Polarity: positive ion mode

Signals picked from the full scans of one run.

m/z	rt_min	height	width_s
281.329	6.47	4.4e3	3
762.976	6.47	4.0e3	3
956.062	6.47	4.0e3	2
989.605	6.47	3.9e3	3
511.794	6.47	3.7e3	3
345.852	6.47	3.5e3	3
439.793	6.48	3.1e4	3
289.651	6.48	3.0e4	3
717.944	6.48	2.3e4	3
526.887	6.48	1.8e4	3
439.896	6.48	1.8e4	3
552.318	6.48	1.7e4	4
508.287	6.48	1.5e4	4
770.958	6.48	1.4e4	3
364.260	6.48	1.4e4	4
230.638	6.48	9.8e3	3
509.286	6.48	9.5e3	3
507.283	6.48	8.7e3	4
499.530	6.48	8.4e3	3
998.087	6.48	7.3e3	3
395.254	6.48	6.7e3	4
752.503	6.48	5.4e3	3
479.760	6.48	5.3e3	3
501.298	6.48	5.2e3	3
304.626	6.48	4.8e3	4
506.786	6.48	4.6e3	3
487.745	6.48	4.5e3	4
525.749	6.48	4.1e3	3
876.585	6.48	3.9e3	3
468.767	6.48	3.9e3	3
345.166	6.48	3.6e3	4
240.625	6.48	3.6e3	4
913.531	6.48	2.7e4	3
420.285	6.48	2.5e4	4
456.217	6.48	2.5e4	4
284.295	6.48	2.4e4	4
417.236	6.48	2.0e4	4
736.915	6.48	1.4e4	3
494.216	6.48	9.2e3	3
981.608	6.48	8.7e3	3
451.211	6.48	7.2e3	5
728.928	6.48	6.3e3	3
460.500	6.48	5.1e3	3
870.491	6.48	4.8e3	3
415.187	6.48	4.1e3	3
482.584	6.48	4.1e3	2
621.272	6.48	4.0e3	4
496.215	6.48	3.9e3	3
140.543	6.48	3.9e3	4
330.616	6.48	3.7e3	5
474.228	6.49	1.7e4	4
506.276	6.49	1.0e4	5
257.598	6.49	8.8e3	3
476.745	6.49	6.5e3	4
780.995	6.49	5.2e3	2
897.549	6.49	4.3e3	3
260.658	6.49	3.1e4	4
478.794	6.49	1.2e4	2
479.304	6.49	9.5e3	2
758.568	6.49	7.8e3	18
539.241	6.49	7.1e3	4
247.630	6.50	7.9e3	6
480.741	6.50	5.9e3	2
566.313	6.50	4.5e3	4
321.211	6.51	1.7e4	2
564.295	6.52	1.0e4	4
427.304	6.52	7.4e3	30
327.290	6.52	5.6e3	4
268.653	6.52	5.3e3	3
301.625	6.52	5.3e3	3
443.253	6.52	4.6e3	3
570.355	6.52	4.1e3	3
572.370	6.52	2.6e4	3
548.375	6.52	1.1e4	3
594.349	6.52	8.4e3	2
625.391	6.52	7.3e3	22
305.663	6.52	5.8e3	3
267.645	6.52	5.7e3	4
437.191	6.52	3.5e3	5
300.991	6.53	8.7e3	4
361.233	6.54	1.8e4	31
273.166	6.54	7.5e3	3
363.317	6.54	6.4e3	4
406.275	6.55	2.2e4	4
301.140	6.55	5.0e3	4
468.307	6.55	1.9e4	5
371.099	6.56	1.1e4	3
399.176	6.56	9.8e3	3
82.014	6.56	4.4e3	9
355.068	6.56	1.1e4	3
621.293	6.56	5.6e3	4
563.297	6.56	3.5e3	8
167.012	6.57	8.7e3	31
535.330	6.57	5.6e3	4
319.135	6.57	4.8e3	12
81.520	6.57	2.1e4	33
125.083	6.57	5.6e3	5
272.933	6.57	4.2e3	5
510.585	6.58	1.1e4	3
637.265	6.58	5.6e3	12
82.017	6.58	3.9e3	4
594.307	6.58	8.8e3	5
283.657	6.58	5.5e3	5
316.632	6.58	4.6e3	6
73.532	6.58	4.2e3	32
326.378	6.59	4.9e3	3
158.961	6.59	3.5e3	23
605.554	6.59	4.7e3	4
512.810	6.60	4.0e3	4
562.247	6.61	5.5e3	8
461.227	6.61	4.1e3	5
483.293	6.62	1.2e4	3
533.386	6.62	9.5e3	2
520.231	6.62	6.6e3	3
440.407	6.62	6.4e3	3
565.256	6.62	6.4e3	4
292.300	6.62	1.5e4	4
482.231	6.62	1.2e4	4
443.246	6.62	1.0e4	4
446.301	6.62	4.7e3	4
464.703	6.63	2.4e4	3
482.237	6.63	1.3e4	3
243.644	6.63	1.1e4	4
464.818	6.63	8.8e3	3
270.609	6.63	8.6e3	4
483.788	6.63	6.6e3	3
518.321	6.63	6.0e3	6
310.309	6.63	5.6e3	4
525.306	6.63	9.8e3	3
441.206	6.63	7.9e3	4
592.327	6.63	5.4e3	4
505.317	6.63	4.6e3	3
244.149	6.63	4.6e3	2
508.608	6.63	4.2e3	3
272.659	6.64	1.2e4	3
274.165	6.64	9.3e3	4
808.582	6.64	8.1e3	5
265.676	6.64	4.0e3	3
528.342	6.64	1.3e4	4
632.322	6.64	5.6e3	2
784.579	6.64	5.0e3	22
810.584	6.64	4.9e3	4
548.609	6.64	3.7e3	2
450.295	6.65	1.4e4	4
253.633	6.65	1.3e4	3
463.212	6.65	5.3e3	4
368.351	6.65	3.7e3	3
762.588	6.65	3.6e3	21
285.674	6.65	3.5e3	3
490.289	6.66	1.2e4	3
736.483	6.66	8.4e3	4
255.945	6.66	6.1e3	5
375.250	6.67	1.2e4	3
275.664	6.67	7.1e3	4
529.330	6.67	8.8e3	2
617.313	6.67	7.2e3	3
296.184	6.67	3.8e3	3
594.307	6.68	2.9e4	3
283.657	6.68	1.7e4	3
510.766	6.68	1.4e4	3
316.631	6.68	1.2e4	3
473.263	6.68	1.2e4	3
492.344	6.68	8.5e3	3
611.296	6.68	8.2e3	3
529.826	6.68	4.7e3	3
308.641	6.68	4.1e3	4
598.384	6.68	3.9e3	3
272.933	6.68	3.7e3	4
287.177	6.68	3.7e3	3
578.328	6.68	4.6e3	3
217.104	6.69	4.8e3	12
766.528	6.69	3.7e3	5
692.459	6.70	7.6e3	4
506.810	6.70	3.7e3	4
350.325	6.70	2.3e4	3
343.222	6.70	5.5e3	2
722.504	6.70	5.5e3	5
394.350	6.70	3.9e3	5
371.274	6.71	3.0e4	2
151.095	6.71	7.9e3	3
234.040	6.71	4.4e3	13
270.609	6.71	4.3e3	5
349.293	6.72	1.4e4	3
460.219	6.72	6.4e3	5
464.703	6.72	6.1e3	3
270.605	6.72	4.2e3	4
483.283	6.72	3.7e3	3
520.231	6.72	4.2e3	3
228.233	6.73	1.7e4	3
678.478	6.73	7.6e3	5
273.667	6.73	4.7e3	2
477.287	6.73	3.5e3	4
648.431	6.73	6.7e3	4
474.294	6.74	2.5e4	5
452.530	6.74	1.6e4	3
447.217	6.74	1.1e4	5
512.299	6.74	8.7e3	7
400.273	6.74	4.5e3	3
272.659	6.74	3.6e3	4
490.262	6.74	1.2e4	4
634.450	6.74	9.0e3	5
245.635	6.75	2.3e4	5
516.347	6.75	4.5e3	5
272.933	6.75	4.3e3	8
494.358	6.75	2.9e4	4
143.996	6.75	1.1e4	31
496.339	6.75	8.2e3	6
255.942	6.75	6.6e3	5
266.658	6.75	5.9e3	3
280.300	6.75	5.6e3	2
82.015	6.75	4.2e3	24
231.907	6.75	3.6e3	10
140.998	6.76	1.3e4	17
590.426	6.77	1.1e4	5
604.406	6.77	6.2e3	4
134.117	6.77	5.5e3	31
261.127	6.77	4.1e3	2
810.584	6.77	3.7e3	3
142.976	6.78	1.8e4	31
185.114	6.78	6.2e3	30
349.272	6.79	1.5e4	3
112.977	6.79	1.1e4	31
546.399	6.79	9.2e3	5
128.018	6.79	6.1e3	31
788.613	6.79	4.4e3	6
110.008	6.80	1.2e4	30
394.269	6.80	5.4e3	3
533.387	6.80	9.7e3	18
184.002	6.80	6.9e3	18
560.381	6.80	5.1e3	6
287.662	6.81	7.0e3	5
502.373	6.81	6.3e3	3
239.966	6.81	5.4e3	27
437.194	6.81	3.9e3	14
644.376	6.82	1.2e4	4
537.350	6.82	1.2e4	5
463.301	6.82	4.9e3	4
458.347	6.82	3.5e3	5
759.572	6.83	4.1e3	29
313.272	6.83	1.5e4	8
360.362	6.83	9.4e3	3
558.356	6.83	6.6e3	7
375.249	6.83	5.8e3	6
507.266	6.84	1.0e4	8
523.232	6.84	1.0e4	7
450.285	6.84	6.7e3	12
419.275	6.84	5.5e3	5
430.386	6.84	5.1e3	3
470.233	6.84	3.9e3	3
245.635	6.85	2.3e4	3
490.261	6.85	1.3e4	3
280.300	6.85	5.9e3	3
516.355	6.85	5.4e3	3
474.294	6.85	3.0e4	3
452.530	6.85	1.8e4	3
447.218	6.85	1.1e4	4
574.386	6.85	5.2e3	4
400.274	6.86	4.6e3	8
722.512	6.86	4.5e3	3
370.272	6.86	4.2e3	3
577.519	6.86	4.0e3	21
324.289	6.86	9.5e3	3
346.270	6.86	8.1e3	3
496.372	6.86	8.0e3	3
516.347	6.86	6.3e3	3
494.358	6.87	1.5e4	3
443.255	6.87	4.2e3	3
437.191	6.87	3.9e3	10
370.266	6.87	3.7e3	3
337.108	6.87	3.6e3	2
520.273	6.88	1.6e4	3
788.618	6.88	4.6e3	3
262.120	6.88	4.6e3	4
260.638	6.88	2.7e4	4
477.227	6.88	1.1e4	4
482.551	6.88	5.7e3	3
369.122	6.88	4.1e3	3
454.388	6.89	1.0e4	3
182.960	6.89	3.8e3	27
184.073	6.90	1.7e4	4
490.329	6.90	7.0e3	4
806.566	6.90	4.8e3	20
562.324	6.90	1.4e4	3
631.328	6.90	8.9e3	3
506.360	6.90	8.1e3	4
282.673	6.90	6.9e3	3
524.784	6.90	6.5e3	2
546.593	6.90	6.1e3	2
592.345	6.90	4.4e3	4
608.322	6.91	2.3e4	3
323.638	6.91	8.7e3	4
240.099	6.91	7.3e3	3
364.251	6.91	5.2e3	3
543.343	6.91	4.9e3	3
315.650	6.91	3.8e3	4
294.188	6.91	4.5e3	4
290.669	6.92	6.5e3	4
215.092	6.92	5.6e3	34
312.364	6.92	6.3e3	3
100.510	6.93	4.0e3	31
428.335	6.93	3.8e3	3
400.375	6.94	5.2e3	4
431.252	6.95	6.4e3	7
115.963	6.95	8.9e3	33
400.270	6.95	5.7e3	6
149.081	6.95	4.3e3	30
413.269	6.96	6.0e3	27
788.607	6.96	5.2e3	2
337.103	6.96	4.1e3	9
371.765	6.96	6.3e3	29
625.392	6.96	6.3e3	5
471.248	6.96	5.0e3	4
309.204	6.97	8.5e3	3
217.104	6.97	6.9e3	15
627.533	6.97	6.3e3	31
301.074	6.97	4.8e3	26
527.315	6.97	4.6e3	3
478.328	6.97	1.5e4	5
184.985	6.97	7.1e3	31
354.282	6.97	4.0e3	17
399.769	6.98	1.2e4	29
225.911	6.98	9.6e3	30
343.286	6.98	7.9e3	16
412.777	6.98	5.5e3	30
450.284	6.98	4.8e3	2
564.261	6.98	4.3e3	4
548.296	6.98	5.8e3	3
548.405	6.99	1.5e4	14
428.332	6.99	4.0e3	5
508.338	6.99	5.2e3	2
285.241	6.99	4.6e3	4
367.321	6.99	3.5e3	4
628.382	7.00	2.1e4	4
425.426	7.00	5.3e3	2
752.523	7.00	5.0e3	3
354.290	7.00	4.5e3	4
546.483	7.00	4.4e3	6
572.369	7.00	2.1e4	2
780.549	7.00	1.8e4	3
448.291	7.00	1.4e4	2
806.565	7.00	1.2e4	3
867.539	7.00	1.1e4	2
441.187	7.00	9.2e3	3
588.256	7.00	6.7e3	3
403.231	7.00	6.4e3	3
385.290	7.00	5.5e3	4
329.159	7.00	5.4e3	2
302.614	7.00	5.2e3	4
754.534	7.00	4.9e3	2
893.559	7.00	4.8e3	2
549.408	7.00	4.5e3	16
768.576	7.00	4.2e3	3
828.543	7.00	4.0e3	2
399.216	7.00	3.9e3	2
198.939	7.01	1.1e4	1
338.344	7.01	1.0e4	1
151.034	7.01	8.0e3	17
280.096	7.01	7.3e3	1
132.054	7.01	3.6e3	4
269.643	7.02	2.1e4	3
421.270	7.02	1.9e4	40
566.275	7.02	1.9e4	2
583.267	7.02	6.1e3	3
529.252	7.02	5.9e3	3
367.180	7.02	3.8e3	4
579.270	7.02	3.7e3	3
495.235	7.02	3.6e3	4
538.243	7.02	2.7e4	3
504.533	7.02	2.1e4	3
518.257	7.02	1.6e4	4
520.774	7.02	8.5e3	3
493.809	7.02	7.2e3	3
512.282	7.02	6.4e3	3
252.649	7.02	6.3e3	3
760.929	7.02	5.6e3	3
271.984	7.02	5.5e3	3
279.612	7.02	4.6e3	4
262.637	7.02	3.6e3	4
483.945	7.03	1.7e4	3
464.536	7.03	1.5e4	3
518.252	7.03	1.5e4	4
985.609	7.03	1.2e4	3
500.244	7.03	1.1e4	4
290.140	7.03	8.3e3	4
252.653	7.03	5.9e3	4
459.216	7.03	5.0e3	4
781.947	7.03	7.9e3	3
940.535	7.03	4.8e3	3
503.283	7.03	4.5e3	3
541.295	7.04	1.1e4	3
773.964	7.04	3.6e3	3
531.307	7.04	1.8e4	3
533.306	7.04	7.4e3	3
500.800	7.04	7.4e3	3
523.818	7.04	6.9e3	3
522.556	7.04	4.6e3	2
532.808	7.04	4.0e3	3
794.990	7.05	8.6e3	3
619.290	7.05	3.7e3	4
787.003	7.05	3.5e3	3
